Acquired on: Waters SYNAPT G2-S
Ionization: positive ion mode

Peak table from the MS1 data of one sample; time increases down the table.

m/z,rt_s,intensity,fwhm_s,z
151.111,384,1.7e3,75,-
177.126,384,1.6e3,78,-
425.209,384,1.6e3,36,-
525.223,384,1.4e3,41,-
165.068,384,1.3e3,61,-
191.141,384,1.2e3,78,-
209.131,384,1.0e3,58,-
297.182,384,9.5e2,42,-
231.172,384,9.4e2,78,-
451.227,384,9.2e2,58,-
365.155,384,8.9e2,44,-
152.061,384,8.4e2,54,-
351.211,388,2.4e3,73,-
303.154,388,2.2e3,41,-
509.229,388,2.2e3,49,-
275.198,388,1.9e3,63,-
267.156,388,1.5e3,41,-
123.116,388,1.5e3,41,-
397.214,388,1.5e3,37,-
393.183,388,1.3e3,41,-
497.194,388,1.3e3,58,-
427.226,388,1.2e3,20,-
221.115,388,1.1e3,49,-
207.136,388,1.1e3,102,-
322.198,388,1.1e3,37,-
439.225,388,7.5e2,25,-
265.139,392,2.6e3,25,-
187.147,392,2.5e3,61,-
335.218,392,2.4e3,20,-
425.173,392,2.2e3,25,-
427.189,392,2.0e3,41,-
327.174,392,1.8e3,58,-
219.172,392,1.8e3,45,-
205.120,392,1.6e3,82,-
163.111,392,1.6e3,41,-
107.085,392,1.5e3,79,-
324.182,392,1.5e3,49,-
367.169,392,1.5e3,74,-
173.095,392,1.4e3,37,-
189.126,392,1.3e3,86,-
187.110,392,1.3e3,71,-
305.133,392,1.2e3,45,-
429.144,392,1.2e3,29,-
334.163,392,1.2e3,33,-
215.142,392,9.8e2,53,-
553.255,392,9.7e2,45,-
414.264,392,7.7e2,74,-
440.192,396,2.6e3,42,-
163.074,396,2.4e3,41,-
245.151,396,2.2e3,49,-
229.156,396,2.1e3,46,-
257.151,396,1.8e3,20,-
301.139,396,1.8e3,29,-
233.151,396,1.7e3,66,-
163.147,396,1.6e3,58,-
243.136,396,1.6e3,29,-
287.161,396,1.4e3,33,-
353.244,396,1.3e3,24,-
217.157,396,1.3e3,37,-
273.182,396,1.3e3,75,-
315.191,396,9.9e2,58,-
273.146,396,9.5e2,41,-
277.214,401,2.4e3,37,-
437.210,401,2.3e3,41,-
193.157,401,1.9e3,29,-
530.260,401,1.6e3,37,-
109.100,401,1.5e3,66,-
401.213,401,1.5e3,24,-
175.147,401,1.5e3,90,-
353.227,401,1.3e3,54,-
291.155,401,1.2e3,82,-
409.180,401,9.3e2,65,-
203.178,401,9.0e2,57,-
147.116,404,2.6e3,46,-
175.110,404,2.4e3,53,-
149.131,404,2.0e3,75,-
433.178,404,1.8e3,20,-
118.064,404,1.8e3,86,-
271.167,404,1.6e3,58,-
451.154,404,1.4e3,36,-
251.161,404,1.2e3,73,-
467.184,404,1.2e3,37,-
311.180,408,2.4e3,24,-
347.179,408,2.4e3,29,-
395.200,408,2.3e3,20,-
335.180,408,2.3e3,34,-
407.200,408,2.2e3,41,-
395.236,408,1.9e3,29,-
307.149,408,1.9e3,66,-
375.210,408,1.8e3,29,-
435.231,408,1.6e3,42,-
333.164,408,1.6e3,49,-
453.242,408,1.6e3,29,-
411.195,408,1.4e3,29,-
381.221,408,1.4e3,32,-
361.158,408,1.3e3,78,-
333.202,408,1.3e3,49,-
379.242,408,1.1e3,29,-
421.214,408,1.0e3,25,-
331.186,408,1.0e3,61,-
